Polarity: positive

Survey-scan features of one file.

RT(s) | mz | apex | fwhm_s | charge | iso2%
515 | 101.074 | 8.1e0 | 8 | - | -
515 | 113.967 | 9.4e1 | 42 | - | -
516 | 111.515 | 1.5e1 | 4 | - | -
516 | 145.932 | 1.5e1 | 4 | - | -
517 | 432.264 | 1.6e1 | 4 | - | -
517 | 102.092 | 7.1e0 | 8 | - | -
517 | 112.018 | 6.4e1 | 20 | - | -
517 | 115.970 | 2.9e1 | 4 | - | -
517 | 258.892 | 1.6e1 | 4 | - | -
517 | 158.028 | 7.1e0 | 6 | - | -
517 | 139.020 | 7.1e0 | 5 | - | -
517 | 114.079 | 7.1e0 | 8 | - | -
518 | 387.190 | 4.3e1 | 4 | - | -
518 | 186.966 | 6.1e1 | 5 | - | -
518 | 111.524 | 2.2e1 | 3 | - | -
520 | 143.968 | 1.5e1 | 5 | - | -
520 | 156.972 | 1.5e1 | 6 | - | -
520 | 113.065 | 1.8e1 | 5 | - | -
521 | 265.113 | 8.5e1 | 5 | - | -
521 | 111.519 | 2.1e1 | 5 | - | -
521 | 1285.842 | 6.1e0 | 2 | - | -
522 | 1463.916 | 4.1e0 | 4 | - | -
522 | 145.940 | 2.1e1 | 5 | - | -
523 | 165.987 | 1.1e1 | 4 | - | -
523 | 117.968 | 1.1e1 | 6 | - | -
523 | 130.967 | 7.0e1 | 7 | - | -
523 | 115.967 | 2.4e1 | 8 | - | -
525 | 100.009 | 7.1e0 | 4 | - | -
526 | 184.986 | 2.3e1 | 3 | - | -
526 | 156.012 | 4.1e0 | 5 | - | -
526 | 149.036 | 4.1e0 | 5 | - | -
527 | 172.000 | 1.9e1 | 4 | - | -
527 | 114.971 | 1.6e1 | 2 | - | -
528 | 130.971 | 8.0e1 | 35 | - | -
528 | 141.969 | 7.5e1 | 4 | - | -
528 | 114.074 | 1.1e1 | 4 | - | -
529 | 114.976 | 1.2e1 | 8 | - | -
529 | 112.517 | 1.0e1 | 8 | - | -
529 | 102.036 | 7.1e0 | 5 | - | -
529 | 163.098 | 3.9e0 | 4 | - | -
529 | 143.964 | 1.6e1 | 4 | - | -
529 | 145.956 | 1.1e1 | 4 | - | -
530 | 110.020 | 3.9e1 | 22 | - | -
530 | 138.986 | 6.6e0 | 9 | - | -
531 | 154.997 | 3.1e1 | 8 | - | -
531 | 111.986 | 2.8e1 | 7 | - | -
531 | 149.963 | 9.1e0 | 4 | - | -
532 | 186.963 | 6.5e1 | 7 | - | -
532 | 111.524 | 1.6e1 | 3 | - | -
533 | 171.994 | 1.6e1 | 9 | - | -
533 | 156.979 | 1.4e1 | 7 | - | -
533 | 275.210 | 1.3e2 | 3 | - | -
533 | 141.965 | 7.8e1 | 5 | - | -
533 | 124.960 | 7.1e0 | 4 | - | -
534 | 146.968 | 5.1e0 | 6 | - | -
535 | 169.980 | 2.3e1 | 8 | - | -
535 | 142.992 | 7.1e0 | 4 | - | -
535 | 144.990 | 5.1e0 | 4 | - | -
536 | 112.511 | 4.1e0 | 4 | - | -
536 | 1463.954 | 4.1e0 | 4 | - | -
537 | 100.508 | 2.9e1 | 7 | - | -
537 | 157.031 | 6.1e0 | 4 | - | -
537 | 143.958 | 1.5e1 | 6 | - | -
537 | 100.017 | 1.1e1 | 2 | - | -
538 | 137.989 | 9.6e0 | 3 | - | -
538 | 128.957 | 7.9e1 | 6 | - | -
538 | 184.987 | 1.8e1 | 5 | - | -
539 | 115.971 | 2.9e1 | 6 | - | -
539 | 114.969 | 1.5e1 | 10 | - | -
540 | 102.030 | 7.1e0 | 5 | - | -
540 | 176.970 | 4.1e0 | 4 | - | -
540 | 154.997 | 2.5e1 | 8 | - | -
542 | 117.936 | 8.1e0 | 5 | - | -
542 | 113.017 | 1.3e1 | 5 | - | -
543 | 141.967 | 7.5e1 | 4 | - | -
543 | 130.973 | 6.7e1 | 4 | - | -
544 | 149.040 | 7.9e0 | 3 | - | -
544 | 100.018 | 1.1e1 | 2 | - | -
544 | 101.507 | 6.8e0 | 5 | - | -
545 | 102.093 | 1.4e1 | 4 | - | -
545 | 258.883 | 9.3e0 | 4 | - | -
546 | 119.054 | 3.1e1 | 4 | - | -
546 | 171.997 | 1.7e1 | 4 | - | -
546 | 101.073 | 1.6e1 | 5 | - | -
546 | 415.637 | 1.1e1 | 3 | - | -
547 | 425.145 | 1.3e2 | 6 | - | -
547 | 419.226 | 9.1e1 | 4 | - | -
547 | 147.070 | 6.5e1 | 3 | - | -
547 | 247.012 | 3.1e1 | 5 | - | -
547 | 441.089 | 2.1e1 | 5 | - | -
547 | 269.136 | 1.2e1 | 5 | - | -
547 | 145.060 | 1.1e1 | 3 | - | -
547 | 491.111 | 3.5e1 | 3 | - | -
548 | 155.005 | 1.7e1 | 4 | - | -
549 | 128.956 | 6.9e1 | 33 | - | -
549 | 157.025 | 4.1e0 | 3 | - | -
550 | 113.014 | 1.1e1 | 6 | - | -
550 | 166.004 | 8.1e0 | 4 | - | -
551 | 113.968 | 8.3e1 | 15 | - | -
552 | 449.303 | 1.6e1 | 6 | - | -
552 | 115.966 | 2.5e1 | 3 | - | -
552 | 112.517 | 1.2e1 | 5 | - | -
553 | 141.009 | 1.7e1 | 4 | - | -
553 | 142.988 | 1.4e1 | 6 | - | -
553 | 141.964 | 8.1e1 | 6 | - | -
553 | 153.996 | 7.8e0 | 6 | - | -
554 | 161.096 | 6.1e0 | 3 | - | -
554 | 130.968 | 5.9e1 | 6 | - | -
554 | 110.018 | 4.4e1 | 6 | - | -
554 | 169.986 | 1.8e1 | 9 | - | -
556 | 110.972 | 5.1e0 | 3 | - | -
556 | 146.982 | 5.1e0 | 5 | - | -
558 | 141.970 | 7.1e1 | 8 | - | -
558 | 102.089 | 8.0e0 | 5 | - | -
558 | 111.522 | 1.8e1 | 3 | - | -
559 | 100.510 | 3.0e1 | 26 | - | -
559 | 153.987 | 9.2e0 | 5 | - | -
559 | 111.984 | 3.4e1 | 5 | - | -
559 | 155.000 | 1.8e1 | 5 | - | -
559 | 102.030 | 6.4e0 | 5 | - | -
560 | 172.970 | 7.9e0 | 5 | - | -
560 | 110.523 | 7.1e0 | 5 | - | -
560 | 114.972 | 8.1e0 | 6 | - | -
561 | 288.295 | 5.2e1 | 4 | - | -
562 | 112.020 | 6.7e1 | 6 | - | -
564 | 114.976 | 1.0e1 | 6 | - | -
564 | 111.524 | 2.0e1 | 3 | - | -
565 | 141.966 | 7.9e1 | 28 | - | -
565 | 176.980 | 8.1e0 | 4 | - | -
565 | 113.966 | 6.6e1 | 5 | - | -
565 | 112.523 | 1.0e1 | 7 | - | -
566 | 112.019 | 7.6e1 | 39 | 1 | -
566 | 449.282 | 1.7e1 | 4 | - | -
566 | 145.928 | 7.2e0 | 4 | - | -
566 | 139.985 | 2.1e1 | 6 | - | -
567 | 100.009 | 1.0e1 | 7 | - | -
568 | 184.990 | 2.3e1 | 4 | - | -
568 | 111.532 | 2.1e1 | 2 | - | -
568 | 333.199 | 7.2e0 | 4 | - | -
568 | 113.014 | 1.1e1 | 4 | - | -
569 | 329.013 | 2.1e1 | 4 | - | -
569 | 112.970 | 1.4e1 | 4 | - | -
569 | 1461.942 | 8.1e0 | 7 | - | -
569 | 127.970 | 6.8e0 | 6 | - | -
570 | 100.021 | 4.8e0 | 5 | - | -
570 | 142.971 | 6.8e0 | 4 | - | -
571 | 130.972 | 6.6e1 | 5 | - | -
571 | 115.969 | 2.8e1 | 14 | - | -
571 | 242.896 | 7.4e0 | 4 | - | -
571 | 114.073 | 7.1e0 | 4 | - | -
571 | 110.523 | 6.1e0 | 4 | - | -
571 | 258.894 | 1.9e1 | 5 | - | -
572 | 387.193 | 1.7e1 | 5 | - | -
573 | 139.987 | 3.1e1 | 4 | - | -
574 | 333.213 | 3.9e1 | 5 | - | -
574 | 418.237 | 1.6e1 | 4 | - | -
574 | 111.982 | 3.4e1 | 9 | - | -
575 | 156.983 | 9.3e0 | 4 | - | -
575 | 101.005 | 6.1e0 | 4 | - | -
575 | 369.140 | 6.1e0 | 6 | - | -
576 | 100.509 | 3.4e1 | 19 | - | -
576 | 165.997 | 1.1e1 | 6 | - | -
577 | 100.014 | 7.1e0 | 7 | - | -
578 | 259.907 | 6.1e0 | 4 | - | -
578 | 126.976 | 9.6e0 | 5 | - | -
579 | 101.068 | 1.0e1 | 4 | - | -
579 | 1461.875 | 7.1e0 | 5 | - | -
580 | 186.968 | 4.9e1 | 5 | - | -
580 | 111.527 | 2.5e1 | 4 | - | -
580 | 158.008 | 1.2e1 | 7 | - | -
580 | 154.994 | 3.0e1 | 4 | - | -
580 | 194.124 | 2.5e1 | 5 | - | -
580 | 184.987 | 2.2e1 | 6 | - | -
580 | 112.966 | 1.4e1 | 8 | - | -
580 | 1463.973 | 6.9e0 | 3 | - | -
581 | 130.972 | 5.9e1 | 20 | - | -
581 | 145.947 | 1.6e1 | 7 | - | -
581 | 113.015 | 1.2e1 | 8 | - | -
581 | 137.982 | 6.1e0 | 4 | - | -
582 | 114.971 | 1.2e1 | 5 | - | -
582 | 199.991 | 6.1e0 | 3 | - | -
583 | 186.964 | 4.7e1 | 4 | - | -
583 | 100.019 | 7.3e0 | 6 | - | -
584 | 111.523 | 2.2e1 | 8 | - | -
584 | 101.074 | 6.1e0 | 6 | - | -
584 | 131.971 | 4.6e0 | 3 | - | -
585 | 143.967 | 2.4e1 | 4 | - | -
585 | 114.974 | 8.1e0 | 5 | - | -
587 | 100.506 | 2.9e1 | 4 | - | -
587 | 154.998 | 2.6e1 | 5 | - | -
588 | 112.520 | 1.4e1 | 2 | - | -
588 | 165.998 | 1.2e1 | 5 | - | -
588 | 1179.548 | 1.9e1 | 4 | - | -
589 | 128.958 | 6.3e1 | 13 | - | -
589 | 115.965 | 2.9e1 | 7 | - | -
589 | 102.093 | 8.0e0 | 5 | - | -
590 | 101.070 | 1.2e1 | 9 | - | -
591 | 1192.830 | 3.0e0 | 3 | - | -
591 | 117.957 | 1.2e1 | 9 | - | -
591 | 100.014 | 1.2e1 | 5 | - | -
591 | 105.037 | 9.1e0 | 7 | - | -
592 | 143.967 | 2.6e1 | 9 | - | -
592 | 111.525 | 2.5e1 | 5 | - | -
592 | 110.520 | 1.1e1 | 4 | - | -
593 | 333.218 | 2.0e1 | 3 | - | -
593 | 153.985 | 1.0e1 | 4 | - | -
593 | 110.020 | 4.7e1 | 39 | - | -
593 | 155.001 | 3.0e1 | 8 | - | -
593 | 169.984 | 2.4e1 | 3 | - | -
593 | 241.896 | 2.3e1 | 5 | - | -
594 | 184.990 | 3.1e1 | 4 | - | -
595 | 100.510 | 2.8e1 | 7 | - | -
596 | 112.018 | 7.2e1 | 21 | - | -
596 | 274.869 | 6.1e0 | 4 | - | -
597 | 113.019 | 1.7e1 | 7 | - | -
597 | 128.957 | 6.0e1 | 5 | - | -
597 | 147.973 | 6.3e0 | 5 | - | -
598 | 113.968 | 8.0e1 | 32 | - | -
598 | 112.521 | 1.6e1 | 10 | - | -
598 | 102.030 | 8.1e0 | 3 | - | -
598 | 145.976 | 6.9e0 | 3 | - | -
599 | 387.198 | 3.8e1 | 5 | - | -
600 | 113.015 | 1.6e1 | 3 | - | -
600 | 145.954 | 1.2e1 | 7 | - | -
600 | 114.975 | 1.0e1 | 3 | - | -
600 | 260.895 | 8.1e0 | 4 | - | -
601 | 182.979 | 1.8e1 | 3 | - | -
602 | 111.985 | 2.3e1 | 6 | - | -
602 | 117.972 | 9.1e0 | 4 | - | -
602 | 275.883 | 4.1e0 | 4 | - | -
603 | 102.036 | 6.1e0 | 5 | - | -
603 | 102.087 | 7.1e0 | 10 | - | -
604 | 110.516 | 7.1e0 | 5 | - | -
604 | 154.995 | 2.4e1 | 10 | - | -
604 | 119.107 | 9.8e0 | 4 | - | -
604 | 149.023 | 5.1e0 | 5 | - | -
605 | 460.283 | 8.7e1 | 5 | - | -
605 | 141.965 | 7.2e1 | 8 | - | -
605 | 416.230 | 7.2e1 | 4 | - | -
605 | 461.273 | 2.8e1 | 5 | - | -
605 | 115.966 | 2.6e1 | 4 | - | -
606 | 112.018 | 8.3e1 | 11 | - | -
606 | 241.893 | 2.7e1 | 4 | - | -
606 | 153.980 | 7.9e0 | 6 | - | -
606 | 128.955 | 5.5e1 | 17 | - | -
606 | 117.966 | 8.4e0 | 5 | - | -
607 | 165.986 | 1.2e1 | 5 | - | -
610 | 141.962 | 5.4e1 | 5 | - | -
610 | 100.507 | 3.2e1 | 4 | - | -
610 | 137.989 | 1.3e1 | 5 | - | -
611 | 139.998 | 3.0e1 | 3 | - | -
611 | 109.111 | 1.4e1 | 3 | - | -
611 | 236.968 | 4.1e0 | 5 | - | -
611 | 114.073 | 1.1e1 | 6 | - | -
612 | 139.994 | 4.1e1 | 4 | - | -
612 | 347.297 | 2.8e1 | 5 | - | -
612 | 100.957 | 9.1e0 | 4 | - | -
613 | 126.970 | 7.1e0 | 8 | - | -
614 | 186.967 | 4.9e1 | 4 | - | -
614 | 1032.559 | 8.0e1 | 6 | - | -
614 | 115.967 | 2.4e1 | 10 | - | -
614 | 100.014 | 8.7e0 | 4 | - | -
615 | 102.085 | 6.7e0 | 5 | - | -
616 | 111.521 | 2.2e1 | 8 | - | -
616 | 100.508 | 2.2e1 | 4 | - | -
616 | 1179.626 | 1.2e1 | 5 | - | -
617 | 571.255 | 9.9e1 | 2 | - | -
617 | 381.274 | 8.5e1 | 5 | - | -
617 | 135.121 | 8.3e1 | 7 | - | -
617 | 707.089 | 1.9e1 | 6 | - | -
617 | 416.225 | 1.4e1 | 3 | - | -
618 | 733.315 | 1.0e2 | 8 | - | -
618 | 381.267 | 7.0e1 | 5 | - | -
618 | 732.777 | 2.5e1 | 3 | - | -
618 | 627.244 | 2.4e1 | 4 | - | -
618 | 107.084 | 1.9e1 | 5 | - | -
619 | 368.653 | 6.1e1 | 5 | - | -
619 | 406.188 | 6.1e1 | 6 | - | -
619 | 139.987 | 1.7e1 | 4 | - | -
619 | 1383.179 | 1.1e2 | 4 | - | -
619 | 569.242 | 1.0e2 | 6 | - | -
619 | 1409.700 | 9.8e1 | 5 | - | -
619 | 702.356 | 9.1e1 | 5 | - | -
619 | 633.289 | 8.6e1 | 7 | - | -
619 | 703.852 | 7.7e1 | 5 | - | -
619 | 730.805 | 5.9e1 | 7 | - | -
619 | 1071.028 | 4.0e1 | 4 | - | -
619 | 573.238 | 3.4e1 | 5 | - | -
620 | 229.150 | 3.6e1 | 3 | - | -
620 | 535.239 | 2.2e1 | 3 | - | -
620 | 703.045 | 2.1e1 | 3 | - | -
621 | 673.318 | 1.2e2 | 6 | - | -
621 | 1719.320 | 9.9e1 | 2 | - | -
621 | 569.250 | 9.3e1 | 4 | 1 | -
621 | 1373.774 | 7.4e1 | 4 | - | -
621 | 822.436 | 6.3e1 | 5 | - | -
621 | 662.375 | 5.5e1 | 5 | - | -
621 | 983.462 | 4.1e1 | 5 | - | -
621 | 839.449 | 1.1e2 | 4 | - | -
621 | 479.312 | 5.8e1 | 5 | - | -
621 | 149.141 | 2.4e1 | 4 | - | -
621 | 919.584 | 2.3e1 | 5 | - | -
621 | 316.320 | 2.0e1 | 5 | - | -
622 | 571.257 | 1.2e2 | 4 | - | -
622 | 572.247 | 3.5e1 | 5 | - | -
622 | 461.296 | 2.6e1 | 4 | - | -
623 | 593.258 | 6.2e1 | 3 | - | -
625 | 381.270 | 1.1e2 | 5 | - | -
625 | 172.001 | 1.4e1 | 3 | - | -
625 | 1014.514 | 1.2e1 | 5 | - | -
625 | 141.000 | 1.8e1 | 4 | - | -
626 | 158.971 | 1.0e2 | 5 | - | -
626 | 143.964 | 3.1e1 | 8 | - | -
626 | 1062.560 | 9.1e0 | 3 | - | -
626 | 158.967 | 1.0e2 | 14 | - | -
626 | 141.968 | 7.0e1 | 7 | - | -
626 | 111.522 | 2.4e1 | 9 | - | -
627 | 128.957 | 5.4e1 | 13 | - | -
627 | 677.359 | 8.1e0 | 4 | - | -
628 | 478.298 | 2.1e1 | 6 | - | -
628 | 110.522 | 7.1e0 | 4 | - | -
629 | 181.130 | 1.1e2 | 5 | - | -
629 | 213.155 | 7.2e1 | 4 | - | -
629 | 113.967 | 5.9e1 | 12 | - | -
629 | 130.972 | 3.8e1 | 10 | - | -
630 | 112.018 | 8.0e1 | 19 | - | -
630 | 416.215 | 5.1e0 | 3 | - | -
631 | 140.997 | 1.4e1 | 5 | - | -
631 | 110.020 | 4.5e1 | 7 | - | -
633 | 277.190 | 3.9e1 | 4 | - | -
633 | 742.257 | 1.7e1 | 5 | - | -
634 | 186.969 | 4.6e1 | 5 | - | -
634 | 287.122 | 2.3e1 | 5 | - | -
635 | 716.348 | 3.4e1 | 3 | - | -
636 | 293.221 | 9.6e1 | 4 | - | -
636 | 633.276 | 7.9e1 | 4 | 1 | -
636 | 325.126 | 3.2e1 | 6 | - | -
636 | 676.346 | 1.4e1 | 5 | - | -
636 | 516.327 | 1.1e2 | 3 | - | -
636 | 729.304 | 4.1e1 | 4 | - | -
636 | 177.164 | 1.3e1 | 6 | - | -
637 | 366.157 | 7.4e1 | 4 | - | -
637 | 703.864 | 6.7e1 | 5 | - | -
637 | 1721.321 | 3.1e1 | 4 | - | -
637 | 1047.028 | 2.4e1 | 5 | - | -
637 | 111.519 | 1.8e1 | 5 | - | -
637 | 1381.225 | 1.2e2 | 4 | 2 | -
637 | 733.308 | 1.1e2 | 8 | - | -
637 | 368.150 | 9.8e1 | 6 | - | -
637 | 571.250 | 6.5e1 | 8 | - | -
637 | 1356.735 | 3.0e1 | 4 | - | -
637 | 1034.550 | 2.4e1 | 5 | - | -
637 | 736.312 | 2.3e1 | 3 | - | -
638 | 1382.208 | 1.2e2 | 5 | 1 | -
638 | 1409.676 | 6.3e1 | 3 | - | -
638 | 461.293 | 2.0e1 | 4 | - | -
638 | 570.216 | 1.9e1 | 3 | - | -
639 | 1152.689 | 3.3e1 | 3 | - | -
641 | 111.525 | 2.5e1 | 3 | - | -
641 | 143.957 | 1.7e1 | 6 | - | -
641 | 110.020 | 4.5e1 | 20 | - | -
641 | 126.969 | 1.2e1 | 4 | - | -
642 | 113.017 | 1.5e1 | 11 | - | -
643 | 139.994 | 4.4e1 | 3 | - | -
643 | 137.990 | 1.3e1 | 4 | - | -
643 | 100.956 | 6.1e0 | 6 | - | -
644 | 184.990 | 3.1e1 | 4 | - | -
644 | 113.968 | 6.8e1 | 36 | - | -
644 | 101.072 | 1.3e1 | 4 | - | -
645 | 100.510 | 3.2e1 | 15 | - | -
646 | 595.303 | 1.1e2 | 7 | - | -
646 | 577.279 | 7.7e1 | 7 | - | -
646 | 186.966 | 4.8e1 | 4 | - | -
646 | 617.275 | 7.3e1 | 4 | - | -
646 | 101.067 | 1.8e1 | 10 | - | -
646 | 1049.523 | 8.1e0 | 7 | - | -
647 | 128.956 | 5.4e1 | 9 | - | -
647 | 139.990 | 4.1e1 | 5 | - | -
647 | 597.299 | 8.1e0 | 4 | - | -
647 | 101.004 | 6.1e0 | 5 | - | -
648 | 182.992 | 2.0e1 | 5 | - | -
648 | 142.987 | 1.2e1 | 4 | - | -
648 | 139.994 | 4.6e1 | 13 | - | -
648 | 124.969 | 3.0e0 | 5 | - | -
649 | 102.032 | 6.1e0 | 3 | - | -
649 | 112.515 | 1.3e1 | 5 | - | -
649 | 201.012 | 6.1e0 | 3 | - | -
650 | 143.968 | 2.9e1 | 5 | - | -
650 | 303.885 | 1.0e1 | 3 | - | -
651 | 141.969 | 7.7e1 | 7 | - | -
651 | 101.073 | 9.6e0 | 4 | - | -
651 | 111.522 | 3.0e1 | 7 | - | -
652 | 110.525 | 6.1e0 | 3 | - | -
652 | 128.957 | 4.4e1 | 12 | - | -
652 | 100.006 | 1.4e1 | 4 | - | -
652 | 126.974 | 8.1e0 | 6 | - | -
653 | 101.011 | 6.1e0 | 6 | - | -
653 | 102.041 | 6.1e0 | 4 | - | -
653 | 137.990 | 5.6e0 | 5 | - | -
654 | 112.522 | 1.5e1 | 9 | - | -
